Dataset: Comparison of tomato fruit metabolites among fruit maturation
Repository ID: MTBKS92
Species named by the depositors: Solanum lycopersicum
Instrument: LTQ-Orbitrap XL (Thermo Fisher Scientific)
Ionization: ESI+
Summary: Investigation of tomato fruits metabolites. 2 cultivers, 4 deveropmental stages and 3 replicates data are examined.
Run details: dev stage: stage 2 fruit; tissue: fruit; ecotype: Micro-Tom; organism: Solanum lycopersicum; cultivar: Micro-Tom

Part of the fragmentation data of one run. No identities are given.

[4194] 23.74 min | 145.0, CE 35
strong (>30%): 144.6

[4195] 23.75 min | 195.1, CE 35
strong (>30%): 194.7
weak (<5%): 123.0 176.8 178.8

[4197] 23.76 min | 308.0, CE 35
strong (>30%): 307.7
weak (<5%): 229.8 248.8 249.9 261.7 264.2 266.8 269.9 280.1 288.2 289.9 290.8 298.9 302.4

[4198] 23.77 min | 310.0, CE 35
strong (>30%): 309.6
weak (<5%): 181.0 233.9 238.0 252.0 274.0 274.8 281.9 289.2 291.8 292.8 301.1

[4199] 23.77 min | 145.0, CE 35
strong (>30%): 144.6

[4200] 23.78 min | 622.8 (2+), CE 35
strong (>30%): 623.1
weak (<5%): 486.1 541.2 542.0 547.0 557.4 562.0 589.9 591.0 604.2 605.2 903.0 903.9 1016.4

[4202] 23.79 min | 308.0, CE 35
strong (>30%): 307.6
weak (<5%): 152.8 168.9 202.1 203.8 249.0 266.8 272.3 273.0 279.8 289.8 290.8

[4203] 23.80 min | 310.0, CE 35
strong (>30%): 309.6
weak (<5%): 139.0 250.8 252.0 269.9 279.8 281.8 289.2 291.7 292.7 301.1

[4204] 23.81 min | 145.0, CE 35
strong (>30%): 144.7
weak (<5%): 142.0

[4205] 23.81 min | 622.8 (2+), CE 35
strong (>30%): 622.5 623.1
weak (<5%): 435.0 532.6 554.1 562.4 578.5 586.9 590.0 591.0 605.0 614.2 742.2 904.1

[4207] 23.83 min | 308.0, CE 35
strong (>30%): 307.6
weak (<5%): 126.8 248.8 266.9 273.3 277.9 279.7 288.8 289.7 290.8

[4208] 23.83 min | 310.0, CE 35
strong (>30%): 309.6
weak (<5%): 123.0 236.1 243.9 251.9 263.3 264.1 268.8 274.7 281.8 291.8 292.8 300.7

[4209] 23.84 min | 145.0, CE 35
strong (>30%): 144.7
weak (<5%): 131.8

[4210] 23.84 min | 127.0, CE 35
strong (>30%): 111.9

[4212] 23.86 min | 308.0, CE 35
strong (>30%): 307.7
weak (<5%): 210.0 217.9 231.7 248.8 262.0 262.7 266.7 272.2 272.9 287.3 287.9 298.8 301.0

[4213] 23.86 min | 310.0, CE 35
strong (>30%): 309.6
weak (<5%): 210.9 235.9 252.0 263.8 267.7 268.8 274.9 281.9 291.7 292.7 294.8

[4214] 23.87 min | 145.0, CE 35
strong (>30%): 144.6

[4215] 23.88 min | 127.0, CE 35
strong (>30%): 126.6

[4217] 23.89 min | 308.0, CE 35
strong (>30%): 307.7

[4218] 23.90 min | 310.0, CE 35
strong (>30%): 309.6
weak (<5%): 123.9 250.9 252.0 263.0 264.9 267.7 268.8 274.1 281.7 291.7 292.8

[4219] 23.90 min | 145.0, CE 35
strong (>30%): 144.6

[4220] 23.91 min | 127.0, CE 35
strong (>30%): 126.6

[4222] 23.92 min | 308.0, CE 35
strong (>30%): 307.6
weak (<5%): 181.9 198.8 234.0 239.9 243.8 244.8 248.2 248.8 263.8 266.8 279.7 287.8 289.7

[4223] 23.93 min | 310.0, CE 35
strong (>30%): 309.7

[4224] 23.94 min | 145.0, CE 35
strong (>30%): 108.9

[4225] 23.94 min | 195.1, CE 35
strong (>30%): 194.7
weak (<5%): 168.8

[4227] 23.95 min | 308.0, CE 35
strong (>30%): 307.6
weak (<5%): 181.9 206.9 262.7 266.7 271.2 273.0 279.8 289.7 290.9

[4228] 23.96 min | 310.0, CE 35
strong (>30%): 309.6
weak (<5%): 200.8 209.8 249.9 250.8 263.0 263.7 273.7 274.9 281.7 291.7

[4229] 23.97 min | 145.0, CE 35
strong (>30%): 102.9

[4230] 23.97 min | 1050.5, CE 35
strong (>30%): 1050.2
medium (5-30%): 432.0 433.1 594.2 595.2 918.3 1032.3 1033.4
weak (<5%): 414.1 558.2 726.1 888.2 889.3 919.2

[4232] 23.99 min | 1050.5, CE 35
strong (>30%): 1050.2
medium (5-30%): 432.1 433.1 594.1 595.2 888.3 918.2 1032.3
weak (<5%): 414.1 558.1 756.2 889.3 919.4 1033.3

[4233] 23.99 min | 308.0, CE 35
strong (>30%): 307.7

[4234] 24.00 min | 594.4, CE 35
strong (>30%): 594.1
weak (<5%): 576.1 577.2

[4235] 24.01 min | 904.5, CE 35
strong (>30%): 575.0
medium (5-30%): 580.0 707.1 736.9 868.1 868.9

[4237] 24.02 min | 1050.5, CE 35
strong (>30%): 1050.2
medium (5-30%): 432.1 433.2 594.1 595.2 918.2 1032.3 1033.3
weak (<5%): 414.1 576.1 756.2 888.2 889.3 919.3

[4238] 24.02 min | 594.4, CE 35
strong (>30%): 594.2
weak (<5%): 576.0 577.1

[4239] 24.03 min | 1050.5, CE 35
strong (>30%): 432.1 433.1 594.1 595.2
medium (5-30%): 414.0 415.1 434.1 596.1 757.2 889.3 919.3 920.2 1033.3 1034.3

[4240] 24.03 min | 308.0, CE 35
strong (>30%): 307.6
weak (<5%): 109.9 130.0 147.0 178.8 248.9 249.9 254.9 276.9 289.7 290.7 299.4

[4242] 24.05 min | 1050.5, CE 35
strong (>30%): 1050.3
medium (5-30%): 432.0 433.1 594.1 595.1 1032.3
weak (<5%): 414.0 558.1 576.1 888.2 889.3 918.3 919.3 1033.4

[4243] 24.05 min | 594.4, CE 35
strong (>30%): 594.1
weak (<5%): 576.0 577.2

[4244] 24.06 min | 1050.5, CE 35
strong (>30%): 432.1 433.0 594.2 595.2
medium (5-30%): 414.1 415.1 434.2 559.1 596.2 727.2 889.2 919.3 1033.2 1034.4

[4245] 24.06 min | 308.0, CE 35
strong (>30%): 307.6
weak (<5%): 164.0 194.1 227.0 248.9 250.0 266.7 272.2 272.9 277.7 279.8 280.8 289.8 290.7

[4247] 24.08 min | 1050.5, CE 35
strong (>30%): 1050.2
medium (5-30%): 432.1 433.1 594.1 595.2 918.2 1032.3 1033.3
weak (<5%): 414.1 726.1 756.2 888.2 889.3 919.2

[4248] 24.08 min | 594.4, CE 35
strong (>30%): 594.1
weak (<5%): 576.1 577.2

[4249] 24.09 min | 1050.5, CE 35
strong (>30%): 432.1 433.1 594.2 595.1 1033.3
medium (5-30%): 414.2 415.1 434.0 596.2 757.3 889.2 919.2 920.3 1034.2

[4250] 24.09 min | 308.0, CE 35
strong (>30%): 307.6
weak (<5%): 248.8 249.9 261.8 262.8 272.3 273.0 279.9 284.8 289.7 290.9 302.7

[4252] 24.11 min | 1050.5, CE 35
strong (>30%): 1050.2
medium (5-30%): 432.1 433.1 594.2 595.1 918.3 1032.2 1033.4
weak (<5%): 414.2 558.1 756.2 888.1 889.3 919.3

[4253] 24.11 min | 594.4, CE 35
strong (>30%): 594.1
weak (<5%): 576.1 577.2

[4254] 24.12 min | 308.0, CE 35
strong (>30%): 307.6
weak (<5%): 133.8 189.9 243.8 248.7 261.8 262.8 266.7 273.0 290.7 291.4 301.8

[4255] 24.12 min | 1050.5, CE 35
strong (>30%): 432.1 433.0 594.1 595.1 1033.3
medium (5-30%): 414.0 415.1 434.0 559.1 596.3 757.3 889.3 919.3 1034.4

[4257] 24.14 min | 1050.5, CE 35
strong (>30%): 1050.3
medium (5-30%): 432.0 433.1 594.2 595.1 918.3 1032.2 1033.3
weak (<5%): 414.1 558.1 756.2 888.2 889.3 919.2

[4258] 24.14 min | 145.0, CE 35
strong (>30%): 144.6

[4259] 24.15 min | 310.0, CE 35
strong (>30%): 309.6
weak (<5%): 176.8 204.0 250.0 251.8 262.0 263.9 264.8 267.7 268.8 273.8 277.8 291.9 293.0

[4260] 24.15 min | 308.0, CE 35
strong (>30%): 307.7

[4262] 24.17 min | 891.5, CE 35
strong (>30%): 596.7 710.7 728.8 758.9
medium (5-30%): 399.0 416.7 560.9 578.9 692.8 728.1 758.3 872.2 872.9 891.2

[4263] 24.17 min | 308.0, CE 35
strong (>30%): 307.6
weak (<5%): 217.0 233.8 239.7 250.0 255.0 262.8 263.9 278.8 279.9 286.0 288.1 288.9 290.7

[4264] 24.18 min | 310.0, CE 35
strong (>30%): 309.7
weak (<5%): 178.0 249.9 250.8 252.1 267.8 268.8 281.9 291.7 292.7

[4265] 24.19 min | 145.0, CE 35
strong (>30%): 144.6

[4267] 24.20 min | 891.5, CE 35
strong (>30%): 596.8 710.7 728.3 728.9 758.9 872.9
medium (5-30%): 398.9 416.9 560.7 578.9 692.8 740.5 758.3 872.2

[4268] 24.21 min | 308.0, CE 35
strong (>30%): 307.7
weak (<5%): 181.9 208.9 217.0 219.8 234.0 235.7 242.8 245.9 248.8 271.8 279.7 289.7 290.8

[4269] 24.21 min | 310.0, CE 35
strong (>30%): 309.6
weak (<5%): 251.7 263.7 264.9 268.7 274.8 281.7 286.9 291.1 291.9 292.9

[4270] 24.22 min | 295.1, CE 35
strong (>30%): 240.4 258.5 276.8
medium (5-30%): 114.7 144.7 162.7 216.5 239.5
weak (<5%): 276.2

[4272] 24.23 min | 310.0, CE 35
strong (>30%): 309.6
weak (<5%): 136.9 149.8 249.9 252.0 263.8 267.7 268.8 273.9 274.9 281.9 291.7 292.7 300.3

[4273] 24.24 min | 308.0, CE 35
strong (>30%): 307.6
weak (<5%): 234.1 243.9 248.8 266.8 277.8 287.8 289.9 290.8

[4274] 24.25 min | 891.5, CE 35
strong (>30%): 596.7 710.9 728.8 758.7 873.0
medium (5-30%): 398.8 578.9 692.8 728.2 802.0 872.3
weak (<5%): 381.1 417.0 854.7

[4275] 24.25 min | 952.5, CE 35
strong (>30%): 610.4 772.2 933.9
medium (5-30%): 431.0 593.0 609.2 755.1 770.1 771.3 772.9 789.9 916.5 917.3 934.7

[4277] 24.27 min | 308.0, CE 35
strong (>30%): 307.7

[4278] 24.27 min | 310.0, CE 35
strong (>30%): 267.7 291.8
medium (5-30%): 234.0 251.9 268.7 281.8 291.1 292.8
weak (<5%): 150.0 177.1 264.7 273.7 283.0

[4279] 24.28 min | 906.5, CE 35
strong (>30%): 577.1
medium (5-30%): 739.0 870.8
weak (<5%): 870.0

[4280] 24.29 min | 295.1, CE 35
strong (>30%): 258.5
medium (5-30%): 114.7 144.6 162.5 239.8 240.7 276.6

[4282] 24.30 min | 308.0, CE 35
strong (>30%): 265.7 271.8 279.8 289.8 290.8
medium (5-30%): 194.1 231.8 262.8 266.8 286.9 288.7 298.7 299.3
weak (<5%): 145.8

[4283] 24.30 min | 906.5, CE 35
strong (>30%): 577.1
medium (5-30%): 738.8 870.3 871.0

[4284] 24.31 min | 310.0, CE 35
strong (>30%): 309.6
weak (<5%): 122.1 251.7 263.8 275.3 278.1 280.2 286.7 289.3 291.8 300.8

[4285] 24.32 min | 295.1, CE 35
strong (>30%): 240.4 258.6 276.7
medium (5-30%): 114.6 144.6 162.6 239.4 258.0

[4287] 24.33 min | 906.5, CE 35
strong (>30%): 577.1
medium (5-30%): 738.9 870.7
weak (<5%): 870.0

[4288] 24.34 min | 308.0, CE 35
strong (>30%): 307.7
weak (<5%): 175.1 204.0 226.8 230.0 248.9 255.0 262.7 267.0 280.0 289.9 290.9 298.4 299.0

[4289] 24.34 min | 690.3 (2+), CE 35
strong (>30%): 294.6 744.0 905.8 907.0
medium (5-30%): 456.5 457.4 535.1 560.9 625.1 671.6 672.8 690.0 745.0 763.0

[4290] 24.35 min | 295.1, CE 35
strong (>30%): 240.4 258.1 258.8
medium (5-30%): 114.6 144.6 162.7 239.1 239.8 276.6

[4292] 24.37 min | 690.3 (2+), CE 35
strong (>30%): 294.8 456.1 743.9 905.9 906.9
medium (5-30%): 457.2 610.0 625.2 657.8 658.9 672.9 690.0 745.1 763.0

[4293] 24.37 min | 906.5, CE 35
strong (>30%): 577.1
medium (5-30%): 738.9 870.8
weak (<5%): 709.1 870.1

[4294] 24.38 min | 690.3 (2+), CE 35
strong (>30%): 905.8 906.9
medium (5-30%): 294.7 295.8 456.6 457.6 600.4 743.8 744.9
weak (<5%): 324.8 455.8 618.5 681.4

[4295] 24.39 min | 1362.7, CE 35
strong (>30%): 415.1 577.1 708.7 871.1 1164.4 1326.8
medium (5-30%): 738.7 870.3 901.1 1032.6 1033.2 1165.2 1194.6 1325.9

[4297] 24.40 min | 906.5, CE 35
strong (>30%): 577.1
medium (5-30%): 738.9 870.8
weak (<5%): 709.0

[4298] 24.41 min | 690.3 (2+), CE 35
strong (>30%): 456.5 690.3 744.3 745.3 905.7 906.7
medium (5-30%): 294.7 457.6 486.4 534.9 543.5 671.7 672.6 907.3

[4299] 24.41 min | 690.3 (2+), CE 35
strong (>30%): 905.9 906.9
medium (5-30%): 294.6 324.6 455.6 456.5 457.5 525.5 600.3 618.4 672.7 744.0 744.8 905.2

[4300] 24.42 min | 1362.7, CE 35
strong (>30%): 415.1 577.1 708.9 870.7 1033.0 1164.9 1326.8
medium (5-30%): 738.9 901.2 1002.8 1165.5 1194.2 1195.0 1326.2

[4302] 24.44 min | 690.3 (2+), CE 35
strong (>30%): 294.7 743.9 905.8 906.9
medium (5-30%): 456.4 457.4 600.1 624.8 658.8 672.5 673.1 681.1 690.0 744.7

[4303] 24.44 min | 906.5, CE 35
strong (>30%): 577.1
medium (5-30%): 739.0 870.8
weak (<5%): 870.1

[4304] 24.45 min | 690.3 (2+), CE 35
strong (>30%): 905.7 906.9
medium (5-30%): 294.6 295.7 324.5 397.1 456.4 457.4 599.6 600.3 658.7 672.7 743.9 744.9

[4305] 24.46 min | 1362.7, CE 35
strong (>30%): 415.0 577.0 708.8 870.9 1033.2 1165.1 1326.9
medium (5-30%): 739.2 901.2 1002.8 1032.5 1164.2 1194.9 1326.3

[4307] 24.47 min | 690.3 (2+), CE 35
strong (>30%): 610.3 630.4 654.2 658.9 673.1 682.2 690.1 745.0 906.3
medium (5-30%): 294.9 548.9 655.6 672.3 907.6
